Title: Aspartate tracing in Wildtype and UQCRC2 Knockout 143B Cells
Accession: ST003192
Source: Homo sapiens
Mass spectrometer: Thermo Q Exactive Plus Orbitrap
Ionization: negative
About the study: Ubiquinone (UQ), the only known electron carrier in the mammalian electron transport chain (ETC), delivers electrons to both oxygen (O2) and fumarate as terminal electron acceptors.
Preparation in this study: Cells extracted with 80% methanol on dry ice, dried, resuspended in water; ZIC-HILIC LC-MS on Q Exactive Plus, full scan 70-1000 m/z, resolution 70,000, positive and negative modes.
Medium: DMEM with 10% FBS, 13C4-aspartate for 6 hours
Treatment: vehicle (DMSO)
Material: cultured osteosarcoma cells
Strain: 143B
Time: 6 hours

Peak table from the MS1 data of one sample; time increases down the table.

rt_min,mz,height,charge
3.74,184.097,3.2e4,-
3.77,138.055,5.0e4,-
3.77,125.899,3.9e4,-
3.77,129.037,2.3e4,-
3.77,154.094,2.2e4,-
3.79,137.034,8.2e4,-
3.79,81.044,3.6e4,-
3.79,99.080,2.9e4,-
3.79,135.986,2.9e4,-
3.79,164.107,2.8e4,-
3.79,186.084,2.4e4,-
3.79,113.096,2.3e4,-
3.79,345.126,2.3e4,1
3.81,122.060,4.5e4,-
3.81,93.044,2.3e4,-
3.84,157.115,9.2e4,-
3.84,163.075,3.1e4,-
3.84,125.898,2.9e4,-
3.84,123.007,2.4e4,-
3.84,178.902,2.4e4,-
3.84,149.096,2.4e4,-
3.86,93.000,2.8e4,-
3.89,120.055,4.8e4,-
3.89,156.102,4.5e4,-
3.89,120.044,3.2e4,-
3.89,91.039,3.1e4,-
3.89,173.045,2.3e4,-
3.89,99.019,2.2e4,-
3.91,186.157,3.5e4,-
3.94,191.082,7.8e4,-
3.94,117.927,5.8e4,-
3.94,109.028,3.2e4,-
3.96,172.957,6.8e4,-
3.96,145.050,5.8e4,-
3.96,198.953,3.5e4,-
3.96,172.097,2.5e4,-
3.98,144.110,1.6e5,-
3.98,108.020,4.9e4,-
3.98,152.001,3.7e4,-
3.98,157.058,2.4e4,-
4.01,194.905,1.3e5,-
4.01,206.046,8.1e4,-
4.01,377.142,5.8e4,1
4.01,125.899,3.9e4,-
4.01,74.992,3.3e4,-
4.01,96.976,2.7e4,-
4.03,240.870,5.7e4,-
4.03,187.107,3.2e4,-
4.03,163.075,2.6e4,-
4.06,132.055,1.7e5,-
4.06,83.024,1.4e5,-
4.06,145.013,8.1e4,-
4.06,91.029,7.4e4,-
4.06,118.040,6.4e4,-
4.06,130.040,6.0e4,-
4.06,105.044,5.8e4,-
4.06,136.050,4.5e4,-
4.06,134.035,4.2e4,-
4.06,124.050,3.1e4,-
4.06,127.002,3.0e4,-
4.08,148.050,5.4e4,-
4.08,121.051,5.3e4,-
4.08,150.066,4.1e4,-
4.08,82.040,3.8e4,-
4.08,156.138,3.6e4,-
4.08,100.039,3.3e4,-
4.08,116.933,2.8e4,-
4.09,355.098,4.4e4,-
4.11,192.033,1.0e5,-
4.11,134.046,9.7e4,-
4.13,139.039,2.8e4,-
4.13,79.956,2.3e4,-
4.13,242.872,2.2e4,-
4.15,220.101,1.3e5,1
4.15,114.055,6.1e4,-
4.15,252.088,4.1e4,-
4.15,272.125,2.6e4,-
4.15,152.034,2.5e4,-
4.15,162.022,2.4e4,-
4.18,142.094,2.7e4,-
4.18,179.070,2.6e4,-
4.18,113.096,2.4e4,-
4.20,108.020,5.9e4,-
4.20,97.064,2.2e4,-
4.23,84.989,3.6e4,-
4.23,159.029,2.9e4,-
4.23,84.950,2.7e4,-
4.23,77.968,2.5e4,-
4.25,137.059,1.3e5,-
4.28,157.115,9.9e4,-
4.28,214.189,3.2e4,-
4.28,180.991,3.1e4,-
4.28,186.084,2.8e4,-
4.28,191.107,2.8e4,-
4.28,79.956,2.7e4,-
4.30,236.059,5.7e4,-
4.30,105.054,2.6e4,-
4.32,201.087,7.0e4,-
4.32,99.080,3.0e4,-
4.35,145.051,1.5e5,-
4.35,118.040,8.4e4,-
4.35,148.050,7.4e4,-
4.35,92.024,6.8e4,-
4.35,123.055,6.5e4,-
4.35,83.049,5.7e4,-
4.35,81.044,4.7e4,-
4.35,124.050,4.6e4,-
4.35,138.066,2.7e4,-
4.35,92.020,2.6e4,-
4.35,429.128,2.5e4,-
4.35,197.081,2.4e4,-
4.37,87.007,1.9e5,-
4.37,121.051,8.2e4,-
4.37,105.044,7.4e4,-
4.37,127.014,4.3e4,-
4.37,157.131,4.0e4,-
4.37,207.138,3.2e4,-
4.37,184.097,3.0e4,-
4.37,91.039,2.9e4,-
4.37,255.101,2.3e4,-
4.40,110.974,1.4e5,-
4.40,91.029,1.0e5,-
4.40,120.055,8.7e4,-
4.40,130.040,7.9e4,-
4.40,136.050,6.5e4,-
4.40,150.066,6.4e4,-
4.40,125.899,4.4e4,-
4.40,93.000,2.7e4,-
4.40,157.187,2.6e4,-
4.40,209.118,2.4e4,-
4.42,127.075,1.4e5,-
4.42,104.016,5.7e4,-
4.42,134.864,3.0e4,-
4.42,156.110,2.6e4,-
4.44,218.086,5.1e4,-
4.44,88.003,3.5e4,-
4.44,105.018,3.1e4,-
4.44,157.058,2.4e4,-
4.44,278.041,2.4e4,-
4.45,344.024,2.9e4,-
4.47,121.039,2.0e5,-
4.47,157.116,8.8e4,-
4.47,493.135,5.0e4,-
4.47,149.060,3.2e4,-
4.47,197.081,2.7e4,-
4.47,451.173,2.5e4,-
4.47,321.080,5.5e4,-
4.47,544.295,4.4e4,1
4.49,80.964,1.4e5,-
4.49,219.100,1.2e5,-
4.49,218.088,8.8e4,-
4.49,217.998,5.4e4,-
4.49,186.157,4.2e4,-
4.49,456.235,4.0e4,1
4.49,284.061,3.2e4,-
4.49,126.904,2.4e4,-
4.49,461.201,2.2e4,-
4.50,467.181,2.7e4,-
4.52,218.209,5.5e4,-
4.52,114.935,4.8e4,-
4.52,274.023,4.3e4,-
4.52,85.998,2.5e4,-
4.52,154.094,2.5e4,-
4.52,120.044,2.3e4,-
4.52,173.045,2.2e4,-
4.52,226.088,6.7e4,-
4.52,640.279,2.7e4,-
4.52,489.163,2.7e4,1
4.52,345.983,2.2e4,-
4.54,439.219,8.7e4,-
4.54,407.147,7.0e4,-
4.54,475.169,7.0e4,1
4.54,138.018,6.3e4,-
4.54,262.067,6.2e4,-
4.54,256.059,6.1e4,-
4.54,116.933,3.5e4,-
4.54,126.091,3.4e4,-
4.54,140.034,3.0e4,-
4.54,149.008,2.8e4,-
4.54,169.133,2.5e4,-
4.54,181.122,2.5e4,-
4.54,229.071,2.4e4,-
4.54,248.973,2.3e4,-
4.56,481.178,5.1e4,-
4.56,108.020,4.9e4,-
4.56,254.080,3.8e4,-
4.56,316.080,3.5e4,-
4.56,678.294,3.4e4,1
4.56,159.029,2.6e4,-
4.57,549.174,3.0e4,-
4.59,144.029,9.5e4,-
4.59,444.203,9.2e4,-
4.59,244.099,8.3e4,-
4.59,400.054,7.9e4,1
4.59,430.194,7.3e4,-
4.59,135.970,5.8e4,-
4.59,112.970,3.2e4,-
4.59,115.002,3.1e4,-
4.59,96.976,2.7e4,-
4.59,167.053,2.6e4,-
